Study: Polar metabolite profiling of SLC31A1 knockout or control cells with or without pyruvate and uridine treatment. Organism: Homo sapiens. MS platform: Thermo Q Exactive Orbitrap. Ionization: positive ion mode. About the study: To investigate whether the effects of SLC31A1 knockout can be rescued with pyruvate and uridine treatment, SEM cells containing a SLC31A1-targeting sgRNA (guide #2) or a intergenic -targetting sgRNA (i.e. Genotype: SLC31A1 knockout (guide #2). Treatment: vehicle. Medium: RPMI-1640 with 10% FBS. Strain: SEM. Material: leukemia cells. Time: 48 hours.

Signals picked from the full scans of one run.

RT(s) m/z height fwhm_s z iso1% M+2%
470 373.074 8.5e4 37 - - -
470 150.055 5.5e4 10 - - -
470 229.199 5.3e4 16 - - -
471 172.060 3.4e5 40 - - -
471 327.102 1.6e5 49 - - -
471 151.029 1.4e5 28 - - -
471 116.066 1.4e5 19 - - -
471 116.067 1.1e5 12 - - -
471 166.050 8.7e4 54 - - -
471 346.112 6.4e4 19 - - -
471 116.038 5.3e4 7 - - -
471 372.148 5.1e4 7 - - -
473 163.071 2.4e5 18 - - -
473 196.060 1.9e5 49 - - -
473 500.105 1.5e5 10 - - -
473 221.065 1.4e5 15 - - -
473 148.097 1.2e5 40 - - -
473 178.035 9.5e4 55 - - -
473 287.087 7.8e4 64 - - -
474 216.050 3.9e5 13 - - -
474 192.057 3.5e5 9 - - -
474 347.096 2.9e5 73 - - -
474 149.027 2.6e5 12 - - -
474 331.043 2.4e5 10 - - -
474 332.060 1.8e5 16 - - -
474 349.086 1.6e5 25 - - -
474 160.024 1.4e5 40 - - -
474 126.055 1.3e5 57 - - -
474 217.071 9.5e4 46 - - -
474 362.085 9.5e4 16 - - -
474 130.086 8.3e4 33 - - -
474 154.044 8.3e4 21 - - -
474 121.081 8.3e4 13 - - -
474 175.071 8.1e4 85 - - -
474 294.117 8.1e4 15 - - -
474 370.133 8.0e4 33 - - -
474 198.040 7.9e4 10 - - -
474 303.118 7.3e4 52 - - -
474 121.040 6.1e4 7 - - -
474 116.104 5.9e4 28 - - -
474 168.069 5.8e4 70 - - -
474 434.078 5.4e4 9 - - -
476 271.092 3.3e5 24 - - -
476 385.127 2.7e5 15 - - -
476 326.088 1.5e5 21 - - -
476 178.123 1.2e5 25 - - -
476 390.113 1.2e5 16 - - -
476 302.052 1.1e5 6 - - -
476 316.101 8.4e4 88 - - -
476 347.107 6.1e4 19 - - -
477 319.004 4.0e5 16 - - -
477 298.093 3.7e5 12 - - -
477 471.112 1.4e5 9 - - -
477 264.107 1.3e5 34 - - -
477 554.131 1.2e5 15 - - -
477 286.103 9.8e4 25 - - -
477 277.090 7.9e4 19 - - -
477 240.050 6.0e4 16 - - -
479 366.114 4.0e5 10 - - -
479 195.061 1.9e5 51 - - -
479 205.191 1.6e5 89 - - -
479 146.045 1.6e5 46 - - -
479 199.071 1.3e5 27 - - -
479 140.071 1.3e5 9 - - -
479 194.085 9.7e4 91 - - -
479 161.165 9.3e4 36 - - -
479 433.143 8.9e4 15 - - -
479 362.043 8.5e4 10 - - -
479 237.108 7.3e4 21 - - -
479 374.106 7.1e4 48 - - -
479 363.138 6.9e4 7 - - -
479 459.070 6.8e4 12 - - -
479 375.149 6.7e4 30 - - -
479 313.102 6.7e4 31 - - -
480 338.049 3.7e5 9 - - -
480 719.053 3.1e5 7 - - -
480 340.046 3.1e5 7 - - -
480 359.107 3.1e5 28 - - -
480 193.047 2.1e5 21 - - -
480 344.088 2.0e5 9 - - -
480 98.984 1.7e5 12 - - -
480 376.133 1.7e5 49 - - -
480 180.087 1.4e5 21 - - -
480 354.082 1.4e5 12 - - -
480 127.050 1.3e5 31 - - -
480 582.126 1.2e5 24 - - -
480 179.040 1.2e5 6 - - -
480 285.013 9.5e4 7 - - -
480 325.007 8.9e4 9 - - -
480 158.081 8.2e4 25 - - -
480 346.086 8.2e4 13 - - -
480 173.044 8.2e4 39 - - -
480 383.092 8.2e4 12 - - -
480 181.061 7.9e4 34 - - -
480 322.112 7.8e4 31 - - -
480 279.118 7.3e4 10 - - -
480 308.097 6.4e4 51 - - -
482 810.127 3.4e5 12 - - -
482 229.082 3.4e5 54 - - -
482 173.021 2.6e5 13 - - -
482 160.060 2.3e5 33 - - -
482 167.034 2.0e5 37 - - -
482 494.150 1.9e5 15 - - -
482 446.052 1.9e5 9 - - -
482 336.052 1.7e5 6 - - -
482 499.056 1.5e5 6 - - -
482 444.055 1.5e5 6 - - -
482 356.107 1.4e5 37 - - -
482 277.074 1.4e5 34 - - -
482 304.113 1.4e5 39 - - -
482 342.043 1.3e5 6 - - -
482 707.069 1.3e5 6 - - -
482 285.046 1.2e5 6 - - -
482 501.054 1.2e5 6 - - -
482 287.075 1.2e5 12 - - -
482 399.086 1.2e5 16 - - -
482 177.043 1.1e5 6 - - -
482 413.064 9.5e4 36 - - -
482 228.098 9.0e4 34 - - -
482 140.034 8.5e4 28 - - -
482 329.086 7.9e4 33 - - -
482 140.011 7.4e4 7 - - -
482 284.097 6.6e4 16 - - -
483 210.061 3.8e5 25 - - -
483 566.132 2.8e5 16 1 28 -
483 258.061 2.5e5 49 - - -
483 377.117 2.0e5 66 - - -
483 185.044 1.8e5 31 - - -
483 336.072 1.8e5 19 - - -
483 112.039 1.6e5 33 - - -
483 227.102 1.6e5 28 - - -
483 297.068 1.1e5 27 - - -
483 334.112 1.1e5 64 - - -
483 335.096 1.0e5 42 - - -
483 139.039 9.4e4 49 - - -
483 158.045 9.3e4 24 - - -
483 572.143 8.3e4 18 - - -
483 323.079 8.0e4 67 - - -
483 544.151 7.8e4 15 - - -
483 358.054 7.3e4 16 - - -
483 267.090 7.3e4 28 - - -
485 392.117 4.1e5 34 - - -
485 239.066 3.6e5 54 - - -
485 304.065 3.4e5 18 - - -
485 190.071 3.3e5 45 - - -
485 232.043 3.0e5 19 - - -
485 90.055 2.8e5 15 - - -
485 315.080 2.6e5 16 - - -
485 410.071 2.2e5 10 - - -
485 192.038 2.1e5 21 - - -
485 214.032 2.1e5 19 - - -
485 245.113 1.4e5 25 - - -
485 147.029 1.3e5 13 - - -
485 316.063 1.2e5 51 - - -
485 352.122 1.1e5 73 - - -
485 350.107 9.2e4 36 - - -
485 290.086 9.1e4 66 - - -
485 171.040 8.6e4 55 - - -
485 150.066 8.3e4 9 - - -
485 291.118 7.9e4 66 - - -
485 192.069 7.2e4 21 - - -
485 241.082 7.0e4 30 - - -
486 192.060 4.2e5 13 - - -
486 164.055 4.1e5 61 - - -
486 142.050 2.6e5 30 - - -
486 218.066 2.1e5 31 - - -
486 291.051 1.9e5 18 - - -
486 106.086 1.7e5 21 - - -
486 308.078 1.6e5 13 - - -
486 188.092 1.5e5 24 - - -
486 333.080 1.5e5 27 - - -
486 482.094 1.4e5 10 - - -
486 124.039 1.4e5 46 - - -
486 303.068 1.2e5 21 - - -
486 313.033 9.5e4 18 - - -
486 290.098 9.5e4 19 - - -
486 364.096 9.3e4 24 - - -
486 374.118 9.2e4 40 - - -
486 368.117 7.7e4 19 - - -
486 192.067 6.5e4 19 - - -
486 100.039 6.1e4 13 - - -
488 264.071 1.7e5 31 - - -
488 176.055 1.4e5 22 - - -
488 214.091 1.4e5 78 - - -
488 273.058 1.3e5 16 - - -
488 602.155 1.3e5 33 - - -
488 311.108 6.8e4 27 - - -
489 216.087 3.4e5 22 - - -
489 319.123 2.1e5 13 - - -
489 407.080 1.7e5 24 - - -
489 366.138 1.7e5 51 - - -
489 516.119 1.0e5 13 - - -
489 252.097 1.0e5 45 - - -
489 424.107 1.0e5 89 - - -
489 513.145 9.9e4 16 - - -
489 433.108 8.0e4 16 - - -
489 295.102 6.8e4 30 - - -
489 122.081 6.7e4 13 - - -
490 162.076 3.0e5 55 - - -
490 303.100 9.3e4 16 - - -
490 402.113 7.9e4 43 - - -
492 666.129 2.6e5 13 1 28 -
492 270.108 2.1e5 21 - - -
492 123.989 1.5e5 18 - - -
492 329.097 1.1e5 18 - - -
492 203.056 1.0e5 21 - - -
492 157.049 8.1e4 27 - - -
492 212.055 6.5e4 28 - - -
492 127.039 6.2e4 9 - - -
492 372.091 5.6e4 24 - - -
492 306.118 5.4e4 10 - - -
492 386.128 5.3e4 10 - - -
493 332.074 4.2e5 13 - - -
493 236.014 1.1e5 24 - - -
493 314.084 7.9e4 12 - - -
493 354.102 6.6e4 6 - - -
493 318.117 6.1e4 21 - - -
495 238.092 2.6e5 24 - - -
495 279.090 7.7e4 31 - - -
495 563.107 7.6e4 7 - - -
495 329.004 6.1e4 33 - - -
496 166.090 3.8e5 25 - - -
496 317.047 8.2e4 12 - - -
496 361.075 7.8e4 42 - - -
496 484.128 5.6e4 18 - - -
498 178.071 4.0e5 36 - - -
498 347.057 2.2e5 24 - - -
498 340.076 1.5e5 13 - - -
498 387.089 8.8e4 28 - - -
498 390.059 7.2e4 11 - - -
498 314.097 6.9e4 9 - - -
498 222.116 6.2e4 18 - - -
498 161.165 5.4e4 27 - - -
499 344.107 3.5e5 12 - - -
499 231.047 1.7e5 9 - - -
499 398.127 1.6e5 83 - - -
499 396.112 1.2e5 31 - - -
499 261.072 1.1e5 27 - - -
499 349.122 1.1e5 25 - - -
499 228.050 1.0e5 10 - - -
499 628.130 8.7e4 24 - - -
499 266.106 8.1e4 22 - - -
499 95.060 6.1e4 18 - - -
499 346.123 5.9e4 8 - - -
499 250.988 5.7e4 27 - - -
499 455.121 5.5e4 13 - - -
499 364.097 5.3e4 12 - - -
499 307.113 5.2e4 6 - - -
499 294.118 5.1e4 12 - - -
501 584.144 1.5e5 13 - - -
501 143.045 1.1e5 49 - - -
501 431.057 9.5e4 15 - - -
501 225.048 6.7e4 12 - - -
501 199.060 5.0e4 9 - - -
502 332.095 1.9e5 15 - - -
502 348.139 1.7e5 16 - - -
502 330.129 1.2e5 43 - - -
502 384.102 1.1e5 16 - - -
502 346.112 1.0e5 40 - - -
502 357.139 9.2e4 73 - - -
502 595.112 8.1e4 21 - - -
502 205.118 7.0e4 9 - - -
502 202.090 6.8e4 6 - - -
502 432.123 5.5e4 10 - - -
504 197.056 1.5e5 16 - - -
504 274.056 1.4e5 13 - - -
504 512.160 1.2e5 13 - - -
504 435.116 6.4e4 9 - - -
504 395.106 6.4e4 12 - - -
504 275.124 6.0e4 9 - - -
504 279.158 5.9e4 28 - - -
504 263.123 5.7e4 13 - - -
505 274.092 3.1e5 22 - - -
505 292.102 2.7e5 39 - - -
505 333.059 1.3e5 13 - - -
505 120.061 6.3e4 7 - - -
507 310.112 4.3e5 16 - - -
507 107.065 4.0e5 13 - - -
507 78.067 3.9e5 10 - - -
507 132.059 2.4e5 12 - - -
507 174.076 2.4e5 45 - - -
507 196.073 2.1e5 19 - - -
507 556.147 1.2e5 15 - - -
507 328.103 1.2e5 9 - - -
507 124.073 1.2e5 10 - - -
507 276.118 9.7e4 24 - - -
507 530.171 8.3e4 6 - - -
507 401.212 7.3e4 19 - - -
507 339.101 6.8e4 10 - - -
507 328.113 5.8e4 10 - - -
508 132.060 3.6e5 9 - - -
508 363.069 2.4e5 10 - - -
508 218.113 2.3e5 22 - - -
508 358.113 1.9e5 12 - - -
508 338.097 1.7e5 18 - - -
508 322.123 9.1e4 10 - - -
508 362.073 8.6e4 6 - - -
508 288.055 7.2e4 9 - - -
508 385.051 6.5e4 9 - - -
508 327.007 5.7e4 9 - - -
508 161.092 5.6e4 13 - - -
510 524.160 1.6e5 13 - - -
510 196.064 1.2e5 12 - - -
510 532.131 1.0e5 6 - - -
510 401.068 7.6e4 36 - - -
510 211.019 7.2e4 12 - - -
510 160.133 5.9e4 16 - - -
511 176.092 2.9e5 10 - - -
511 133.063 2.4e5 12 - - -
511 332.145 8.4e4 22 - - -
511 461.357 8.0e4 30 - - -
511 359.058 6.7e4 12 - - -
511 364.134 6.6e4 19 - - -
511 309.226 6.5e4 7 - - -
513 355.067 4.1e5 15 - - -
513 293.086 3.8e5 34 - - -
513 424.143 1.6e5 12 - - -
513 157.074 1.3e5 19 - - -
513 568.148 1.3e5 7 - - -
513 151.096 8.6e4 33 - - -
513 306.099 8.0e4 12 - - -
513 167.092 7.2e4 9 - - -
513 482.149 5.6e4 15 - - -
514 135.095 3.8e5 12 - - -
514 164.091 3.5e5 19 - - -
514 294.109 2.8e5 10 - - -
514 173.201 2.0e5 131 - - -
514 175.072 1.8e5 10 - - -
514 394.132 1.6e5 13 - - -
514 365.070 1.4e5 15 - - -
514 368.117 9.7e4 21 - - -
514 293.010 9.0e4 13 - - -
514 184.181 9.0e4 31 - - -
514 172.133 8.9e4 45 - - -
514 510.144 7.0e4 12 - - -
514 140.126 7.0e4 27 - - -
514 290.134 6.1e4 10 - - -
514 101.060 6.0e4 19 - - -
514 256.104 4.8e4 7 - - -
516 133.074 1.8e5 10 - - -
516 463.088 1.6e5 19 - - -
516 182.165 1.1e5 113 - - -
516 427.097 8.9e4 15 - - -
516 158.165 6.8e4 22 - - -
516 213.160 6.5e4 21 - - -
516 342.091 6.0e4 9 - - -
516 499.215 5.4e4 6 - - -
517 251.124 3.6e5 13 - - -
517 280.091 2.9e5 9 - - -
517 123.040 1.6e5 36 - - -
517 258.002 1.4e5 15 - - -
517 287.075 1.0e5 18 - - -
517 688.106 8.8e4 9 - - -
517 526.140 7.1e4 7 - - -
517 371.040 6.1e4 9 - - -
519 505.118 7.1e4 9 - - -
519 420.318 6.0e4 24 - - -
520 125.000 4.0e5 15 - - -
520 181.097 2.9e5 28 - - -
520 259.107 2.3e5 13 - - -
520 227.066 1.8e5 61 - - -
520 480.114 1.5e5 19 - - -
520 207.097 8.7e4 12 - - -
520 229.129 8.6e4 16 - - -
522 188.103 1.4e5 19 - - -
522 131.082 1.2e5 10 - - -
522 377.070 1.1e5 40 - - -
522 86.096 9.0e4 15 - - -
523 368.097 3.5e5 13 - - -
523 373.053 3.4e5 9 - - -
523 258.122 2.4e5 18 - - -
523 367.037 2.3e5 22 - - -
523 315.069 1.6e5 16 - - -
523 552.101 1.4e5 15 - - -
523 438.094 1.2e5 24 - - -
523 447.111 1.1e5 40 - - -
523 282.081 1.1e5 37 - - -
523 450.104 9.9e4 16 - - -
523 290.098 9.0e4 16 - - -
523 372.057 8.9e4 6 - - -
523 257.066 6.9e4 9 - - -
525 275.076 3.8e5 34 - - -
525 296.096 3.6e5 76 - - -
525 319.063 3.6e5 22 - - -
525 260.076 3.4e5 19 - - -
525 291.069 3.4e5 19 - - -
525 261.059 2.5e5 15 - - -
525 314.107 2.4e5 18 - - -
525 267.118 2.4e5 22 - - -
525 405.099 2.3e5 22 - - -
525 523.047 2.3e5 10 - - -
525 306.081 2.2e5 24 - - -
525 333.064 2.2e5 25 - - -
525 208.081 2.2e5 68 - - -
525 318.092 2.1e5 10 - - -
525 284.097 2.1e5 12 - - -
525 773.069 2.0e5 10 - - -
525 230.027 1.9e5 13 - - -
525 337.094 1.9e5 40 - - -
525 143.048 1.7e5 15 - - -
